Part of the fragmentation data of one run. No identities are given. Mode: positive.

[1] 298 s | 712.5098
(59.0626 23)
(88.1127 91)
(184.0779 53)
(322.2311 19)
(613.4660 26)
(621.3162 39)
(712.5163 999)

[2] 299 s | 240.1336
(59.0642 11)
(70.0721 23)
(73.0302 53)
(84.0833 57)
(85.0420 205)
(114.0292 30)
(127.0868 455)
(128.0548 31)
(139.0816 24)
(141.1013 25)
(149.0229 76)
(153.1029 34)
(156.0844 35)
(163.0893 18)
(164.0722 27)
(177.0792 18)
(195.1246 93)
(198.0841 104)
(198.1002 58)
(198.1194 63)
(223.1036 26)
(223.1230 31)
(223.1663 41)
(240.1363 999)

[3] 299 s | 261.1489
(98.9767 999)
(99.9790 224)
(140.0025 205)
(158.9982 215)
(159.0339 381)
(159.9917 109)
(160.0364 237)
(160.0437 36)
(177.0933 115)
(200.0626 81)
(201.0510 123)
(201.0654 41)
(201.1331 123)
(202.1251 41)
(226.1746 173)
(244.1959 45)

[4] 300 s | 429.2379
(88.1158 73)
(100.1110 67)
(165.0913 442)
(179.1049 10)
(205.1265 32)
(429.2406 999)

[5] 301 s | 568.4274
(55.0567 11)
(88.1114 16)
(100.1095 52)
(109.1058 10)
(145.0954 42)
(147.1097 24)
(150.1052 12)
(159.1079 6)
(175.1434 20)
(183.1078 27)
(197.1279 7)
(224.1541 30)
(401.2954 10)
(414.2644 41)
(469.3540 43)
(476.3499 33)
(476.3678 98)
(476.3907 33)
(486.3604 55)
(533.4446 34)
(551.3119 47)
(568.4244 999)

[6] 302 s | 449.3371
(59.0631 613)
(100.1119 13)
(350.3417 229)
(449.3383 999)

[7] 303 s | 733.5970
(184.0735 279)
(675.5429 999)
(733.5956 162)

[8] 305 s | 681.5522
(59.0624 10)
(453.1255 9)
(468.4787 17)
(474.4680 9)
(492.4646 7)
(492.4788 8)
(498.4864 139)
(509.1652 8)
(509.1881 28)
(565.2411 17)
(583.2609 12)
(621.3098 151)
(622.4787 275)
(681.5513 999)

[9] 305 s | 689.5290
(89.0609 10)
(163.1145 30)
(184.0725 143)
(185.0714 14)
(185.0841 16)
(474.4666 23)
(492.4590 53)
(498.4908 101)
(503.3123 27)
(514.4443 36)
(514.4622 70)
(515.4540 45)
(591.4836 48)
(619.2208 13)
(622.4785 272)
(638.4412 126)
(638.4733 40)
(639.4481 27)
(639.4803 13)
(672.4340 34)
(680.5449 21)
(681.5262 99)
(681.5532 457)
(682.5475 52)
(689.5381 999)

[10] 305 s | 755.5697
(184.0735 66)
(514.4602 195)
(572.4890 22)
(572.5106 30)
(614.4640 22)
(638.4551 311)
(656.4321 46)
(695.3542 30)
(696.4605 21)
(696.5026 36)
(697.5293 999)
(755.5608 535)

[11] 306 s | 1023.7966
(184.0722 162)
(262.2453 68)
(263.2663 70)
(500.4877 64)
(501.5033 89)
(518.5007 366)
(519.4956 561)
(537.4969 67)
(537.5239 50)
(638.4438 27)
(638.4653 55)
(675.5391 517)
(676.5459 75)
(681.5222 66)
(681.5659 146)
(697.5228 696)
(697.5523 95)
(698.5244 175)
(843.5847 282)
(843.6235 94)
(861.6324 63)
(1005.6251 213)
(1005.6642 999)
(1023.8019 595)

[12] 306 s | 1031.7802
(492.4809 12)
(638.4528 14)
(640.3604 20)
(694.5242 64)
(697.5119 21)
(697.5446 82)
(971.5494 25)
(1031.7887 999)

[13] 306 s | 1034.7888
(413.2692 62)
(514.4776 22)
(638.4470 140)
(638.4703 70)
(643.2939 52)
(644.2881 80)
(644.3135 40)
(697.5295 999)
(698.5117 51)
(895.2446 23)
(1034.7917 644)

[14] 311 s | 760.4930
(184.0735 253)
(185.0762 34)
(701.5593 85)
(702.5630 999)

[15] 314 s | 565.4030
(83.0491 16)
(100.1146 12)
(119.0891 19)
(133.0641 136)
(147.1154 56)
(185.1351 8)
(203.1427 270)
(209.1317 25)
(210.1463 34)
(217.1562 34)
(218.1672 26)
(219.1735 114)
(220.1707 73)
(220.1841 51)
(225.1708 9)
(261.1617 129)
(262.2552 56)
(269.1849 28)
(346.1790 186)
(347.1626 43)
(347.1788 32)
(361.2520 44)
(363.2562 33)
(363.2799 99)
(370.2567 22)
(433.3502 60)
(433.3766 96)
(509.1635 52)
(509.3307 39)
(530.3910 106)
(547.3838 61)
(547.4073 27)
(548.3224 27)
(548.4067 68)
(565.4008 999)

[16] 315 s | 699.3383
(184.0792 999)
(639.1709 319)
(639.4529 106)
(640.4669 319)
(682.4023 934)
(697.5100 444)
(697.5324 111)

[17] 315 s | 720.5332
(100.1134 36)
(184.0739 36)
(262.2554 12)
(415.1779 14)
(500.4843 77)
(501.4887 11)
(518.4951 69)
(621.3472 544)
(680.4337 23)
(690.9990 61)
(720.5339 999)

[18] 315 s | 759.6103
(184.0738 236)
(701.5603 999)
(759.6043 232)

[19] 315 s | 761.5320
(184.0728 226)
(185.0769 59)
(186.0772 25)
(219.1754 260)
(540.4771 33)
(632.3317 129)
(664.4661 38)
(688.3994 114)
(702.5685 148)
(703.5651 999)
(723.5458 102)
(731.5114 30)
(731.5352 33)
(744.4620 92)
(761.5405 223)

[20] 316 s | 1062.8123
(184.0739 165)
(664.4586 91)
(701.5580 939)
(701.6556 30)
(723.5416 999)
(724.5412 118)
(724.5791 30)
(725.5262 20)
(725.5491 20)
(1062.8099 885)

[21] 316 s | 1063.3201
(184.0732 127)
(518.4846 21)
(540.4763 57)
(541.4861 29)
(664.4605 91)
(664.4892 16)
(665.4700 63)
(665.5002 24)
(673.3595 32)
(673.3880 24)
(700.5625 32)
(701.5189 57)
(701.5571 445)
(702.5589 331)
(723.5192 130)
(723.5437 388)
(723.5830 25)
(724.5405 278)
(725.5566 17)
(1001.4754 87)
(1059.8844 30)
(1063.3145 999)

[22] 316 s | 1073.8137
(540.4715 42)
(664.4725 106)
(723.5399 999)
(724.5433 82)
(1073.8148 567)

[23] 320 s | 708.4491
(88.1128 114)
(621.3475 160)
(649.4975 14)
(691.3616 5)
(706.1939 6)
(708.4479 999)

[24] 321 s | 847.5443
(97.0659 36)
(163.1114 42)
(184.0729 55)
(194.1183 93)
(205.1598 68)
(219.1746 618)
(334.1772 78)
(468.2182 43)
(552.3430 999)
(574.2407 32)
(574.2640 34)
(580.3504 38)
(606.2743 63)
(630.3180 53)
(662.3485 68)
(686.3839 33)
(718.4088 85)
(749.5437 38)
(770.5092 606)
(774.4828 81)
(787.5250 107)
(788.5472 51)
(789.5635 48)
(798.5021 82)
(812.5099 42)
(830.5244 59)

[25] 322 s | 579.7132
(55.0632 22)
(88.1125 478)
(100.1159 22)
(430.3803 60)
(462.3910 47)
(462.4096 188)
(480.4499 16)
(526.4619 134)
(543.4756 17)
(544.4648 128)
(544.4978 128)
(561.5053 138)
(562.4897 265)
(579.7104 999)

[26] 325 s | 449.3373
(59.0636 527)
(350.3426 149)
(366.1854 14)
(366.2254 20)
(431.3829 54)
(449.3377 999)

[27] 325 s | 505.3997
(59.0629 377)
(100.1144 26)
(115.0935 8)
(137.1285 12)
(445.3681 16)
(470.3714 95)
(470.3914 22)
(505.4005 999)

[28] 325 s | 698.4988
(81.0355 13)
(119.0850 78)
(119.0961 10)
(135.0859 33)
(184.0753 32)
(385.3173 69)
(519.3725 80)
(533.3511 43)
(533.3755 11)
(639.4739 137)
(653.4380 338)
(695.5616 55)
(696.2790 25)
(698.4971 999)

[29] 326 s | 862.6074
(184.0726 111)
(602.5203 36)
(775.5664 43)
(804.5504 999)
(862.6030 251)

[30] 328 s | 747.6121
(184.0731 375)
(689.5607 642)
(729.5801 17)
(747.6012 999)

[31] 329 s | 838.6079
(184.0737 109)
(753.5209 48)
(780.5527 999)
(838.6033 244)

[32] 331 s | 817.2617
(179.1071 33)
(184.0737 110)
(219.1741 93)
(470.2293 21)
(730.5366 999)
(800.5213 65)
(817.2590 104)

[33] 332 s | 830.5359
(184.0731 555)
(185.0761 32)
(427.2462 26)
(550.3506 58)
(565.3725 32)
(573.3109 60)
(594.3793 57)
(605.4031 326)
(634.4174 26)
(693.3594 46)
(730.5380 392)
(731.5412 999)
(743.5499 28)
(772.5457 87)
(786.4941 248)
(812.6074 45)

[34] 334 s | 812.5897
(184.0730 194)
(626.5232 26)
(627.5269 135)
(752.5219 68)
(754.5341 999)
(794.5904 27)

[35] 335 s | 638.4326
(88.0765 9)
(88.1134 260)
(223.0489 9)
(279.1135 8)
(335.1752 8)
(453.1220 17)
(509.1849 63)
(565.2475 58)
(621.3109 335)
(636.3885 9)
(638.4318 999)

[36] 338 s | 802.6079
(203.1429 65)
(204.1464 25)
(219.1737 999)
(220.1766 688)
(619.4672 50)
(673.4045 22)
(729.4654 103)
(743.4609 49)
(785.5267 445)
(799.9911 25)

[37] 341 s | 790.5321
(146.9818 30)
(184.0737 573)
(185.0764 47)
(573.4958 27)
(595.4677 132)
(601.5123 149)
(605.5457 33)
(607.4642 177)
(619.4688 147)
(649.5255 24)
(703.5723 777)
(719.4670 170)
(725.5631 42)
(726.5582 28)
(731.4658 178)
(732.5389 59)
(732.5640 45)
(743.4668 175)
(756.5362 69)
(756.5623 125)
(757.5502 148)
(760.5152 26)
(773.5421 79)
(778.5322 999)
(779.5366 152)
(779.5729 24)
(780.5443 24)
(780.5653 36)
(781.5695 79)
(782.5449 77)
(783.5682 34)
(788.0184 31)

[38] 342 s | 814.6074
(184.0732 121)
(631.4680 36)
(755.4600 43)
(756.5527 999)

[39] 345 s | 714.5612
(184.0730 360)
(542.4905 203)
(573.4869 51)
(666.4827 363)
(667.4809 38)
(703.5740 999)
(704.5762 89)
(714.5537 342)

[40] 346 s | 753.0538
(184.0729 379)
(524.3135 24)
(542.4902 108)
(619.4684 141)
(666.4830 231)
(703.5740 743)
(704.5733 55)
(725.5520 999)
(726.5582 83)
(743.4634 133)
(753.0509 218)

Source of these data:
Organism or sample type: Homo sapiens
Study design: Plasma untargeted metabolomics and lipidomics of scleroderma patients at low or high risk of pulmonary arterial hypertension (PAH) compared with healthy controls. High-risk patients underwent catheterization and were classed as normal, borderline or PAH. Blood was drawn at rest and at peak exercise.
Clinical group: healthy control
Method: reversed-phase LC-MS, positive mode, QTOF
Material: plasma
Treatment: peak exercise
Dataset: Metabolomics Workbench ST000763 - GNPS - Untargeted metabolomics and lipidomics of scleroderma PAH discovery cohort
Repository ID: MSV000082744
